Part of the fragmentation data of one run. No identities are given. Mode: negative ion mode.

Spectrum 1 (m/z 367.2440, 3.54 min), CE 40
70.3111 (93)
98.2542 (96)
289.1452 (100)

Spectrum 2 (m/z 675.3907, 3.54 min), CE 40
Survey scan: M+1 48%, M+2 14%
61.9871 (100)
117.0142 (5)
245.0074 (5)
301.8024 (18)
336.9299 (5)

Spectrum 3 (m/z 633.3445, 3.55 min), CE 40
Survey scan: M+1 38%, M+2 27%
61.9871 (100)
80.0236 (6)
274.9565 (6)
614.7714 (6)

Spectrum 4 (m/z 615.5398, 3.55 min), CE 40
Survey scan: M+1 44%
169.2170 (13)
234.7836 (14)
283.2640 (100)
317.9906 (12)
356.0128 (12)
529.5064 (12)

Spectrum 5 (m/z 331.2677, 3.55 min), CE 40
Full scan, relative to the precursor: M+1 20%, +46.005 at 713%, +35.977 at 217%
79.0392 (6)
295.2474 (17)
301.8004 (14)
313.2570 (22)
322.7115 (7)
331.2669 (100)

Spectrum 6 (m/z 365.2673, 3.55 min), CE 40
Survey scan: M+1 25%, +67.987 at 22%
59.0126 (22)
283.2647 (100)
365.2663 (30)

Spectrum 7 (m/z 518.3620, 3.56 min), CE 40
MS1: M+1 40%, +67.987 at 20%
50.0352 (19)
78.9579 (100)
111.1519 (19)
124.0601 (20)
301.8013 (31)
329.8937 (19)
358.2654 (17)
375.0881 (21)
518.3641 (89)

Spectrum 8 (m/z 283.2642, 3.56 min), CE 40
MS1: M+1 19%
283.1902 (1)
283.2640 (100)

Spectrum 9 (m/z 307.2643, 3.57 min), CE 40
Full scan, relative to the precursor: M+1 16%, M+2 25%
107.8909 (6)
208.8933 (8)
244.9786 (7)
301.7801 (25)
307.2641 (100)

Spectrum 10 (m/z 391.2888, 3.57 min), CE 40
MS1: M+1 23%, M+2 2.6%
59.0125 (100)
309.2799 (16)

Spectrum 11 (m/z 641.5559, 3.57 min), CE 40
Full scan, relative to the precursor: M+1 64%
54.2532 (6)
74.2792 (7)
79.4437 (7)
102.6937 (7)
103.2301 (6)
108.3918 (6)
155.0875 (7)
264.4713 (7)
301.7974 (37)
309.2798 (100)

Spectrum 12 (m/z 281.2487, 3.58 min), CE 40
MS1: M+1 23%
50.0730 (1)
281.2485 (100)

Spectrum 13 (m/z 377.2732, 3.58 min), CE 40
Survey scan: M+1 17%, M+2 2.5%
262.7666 (20)
301.7913 (30)
309.2816 (100)
377.2681 (48)

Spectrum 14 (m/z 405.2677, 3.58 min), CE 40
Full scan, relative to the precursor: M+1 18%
58.9371 (18)
59.0129 (20)
120.0627 (22)
301.8058 (28)
302.8283 (23)
309.2806 (100)

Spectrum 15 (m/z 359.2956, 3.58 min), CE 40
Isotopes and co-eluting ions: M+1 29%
59.0125 (6)
100.9805 (3)
301.7879 (10)
315.3056 (4)
359.2956 (100)

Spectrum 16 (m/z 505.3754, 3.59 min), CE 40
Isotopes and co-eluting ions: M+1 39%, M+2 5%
59.0125 (100)
168.0392 (4)
173.9546 (3)
215.8969 (4)
262.1924 (4)
301.7940 (10)
402.8464 (4)
445.3540 (10)

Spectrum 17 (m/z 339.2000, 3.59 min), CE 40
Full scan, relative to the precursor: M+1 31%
78.0975 (8)
148.8587 (8)
183.0110 (52)
301.7979 (23)
307.3077 (9)
339.1996 (100)

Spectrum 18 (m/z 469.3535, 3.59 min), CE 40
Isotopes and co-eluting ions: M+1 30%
59.0127 (84)
143.8965 (18)
194.0973 (24)
298.7635 (21)
301.8000 (100)
391.2363 (40)
409.2504 (21)
415.4856 (22)

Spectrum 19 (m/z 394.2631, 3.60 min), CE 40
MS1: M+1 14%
59.0126 (9)
61.9870 (100)
136.8634 (7)
146.0036 (7)
156.0283 (7)
163.1957 (8)
215.9936 (8)
232.8162 (7)
301.7779 (12)
301.8120 (9)

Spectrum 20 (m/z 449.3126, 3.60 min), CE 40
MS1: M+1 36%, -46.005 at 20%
110.8841 (47)
117.9268 (44)
188.0666 (48)
301.7997 (100)

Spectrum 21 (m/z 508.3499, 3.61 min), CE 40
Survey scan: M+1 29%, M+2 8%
59.0129 (24)
61.9871 (100)
301.7679 (17)
301.8046 (25)

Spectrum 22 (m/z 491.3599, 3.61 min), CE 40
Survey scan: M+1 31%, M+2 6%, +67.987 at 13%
53.6267 (62)
79.0143 (52)
114.1531 (63)
173.6104 (51)
175.7146 (62)
301.7808 (100)

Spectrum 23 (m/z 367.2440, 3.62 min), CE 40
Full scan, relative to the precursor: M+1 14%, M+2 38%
152.8099 (50)
296.0482 (57)
301.8011 (100)

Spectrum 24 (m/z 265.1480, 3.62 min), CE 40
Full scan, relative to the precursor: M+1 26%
89.6908 (5)
96.9589 (94)
98.8811 (5)
108.7768 (4)
110.6376 (4)
118.4852 (4)
122.4769 (4)
265.1480 (100)

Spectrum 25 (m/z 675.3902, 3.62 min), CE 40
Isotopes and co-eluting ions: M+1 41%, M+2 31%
59.0132 (4)
61.9871 (100)
90.0937 (5)
198.1201 (5)
301.7984 (17)
544.5999 (5)

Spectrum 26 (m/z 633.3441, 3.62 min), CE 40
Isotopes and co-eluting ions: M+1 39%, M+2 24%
61.9871 (100)
79.8898 (6)
81.9328 (6)
292.9260 (6)
300.2977 (7)
301.7869 (10)
309.9363 (6)
479.3470 (7)

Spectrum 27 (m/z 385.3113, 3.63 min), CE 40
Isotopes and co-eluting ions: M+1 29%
69.9204 (5)
182.0977 (5)
383.3012 (8)
385.3109 (100)

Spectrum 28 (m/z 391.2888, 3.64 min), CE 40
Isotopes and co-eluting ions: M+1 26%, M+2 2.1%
59.0125 (100)
301.8015 (5)
309.2806 (3)

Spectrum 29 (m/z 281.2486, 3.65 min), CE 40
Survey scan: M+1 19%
70.3146 (1)
281.2484 (100)

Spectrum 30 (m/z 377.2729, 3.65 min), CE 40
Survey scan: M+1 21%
163.8886 (39)
197.1263 (46)
301.7694 (100)
301.8084 (87)

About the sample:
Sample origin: Homo sapiens
Instrument: Thermo Q Exactive HF hybrid Orbitrap
Sample: strain: A549; material: A549 cells; treatment: mock infection (DMEM only); time: 4 days
Title: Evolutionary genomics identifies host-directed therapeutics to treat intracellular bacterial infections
